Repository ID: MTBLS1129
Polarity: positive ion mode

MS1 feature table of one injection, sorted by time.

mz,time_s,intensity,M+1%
171.993,30,2.3e3,-
185.561,30,2.4e3,-
145.001,31,2.9e3,-
261.908,31,2.4e3,-
325.924,31,2.3e3,-
159.968,31,1.0e4,-
273.955,31,6.3e3,-
192.033,31,4.5e3,-
220.026,31,3.5e3,-
257.979,31,3.1e3,-
290.946,31,2.4e3,-
141.000,31,1.7e4,-
77.039,31,1.1e4,-
88.023,31,8.1e3,-
151.035,31,6.3e3,-
277.103,32,8.1e3,-
182.985,32,3.2e3,-
173.001,32,2.5e3,-
160.134,32,8.5e3,9
202.038,32,6.4e3,-
140.067,32,3.8e3,-
108.536,32,3.1e3,-
196.986,32,9.1e3,-
515.145,32,3.2e3,-
216.086,32,2.4e3,-
371.114,33,1.6e4,13
186.112,33,9.3e3,-
112.050,33,9.2e3,-
144.101,33,5.4e3,-
419.070,33,4.3e3,-
210.019,33,4.0e3,-
346.040,33,3.9e3,-
527.061,33,3.2e3,-
166.085,33,2.9e3,-
442.097,33,2.6e3,-
596.174,33,2.2e3,-
262.130,33,1.4e4,12
236.070,33,1.3e4,-
277.032,33,5.4e3,-
324.059,33,5.1e3,-
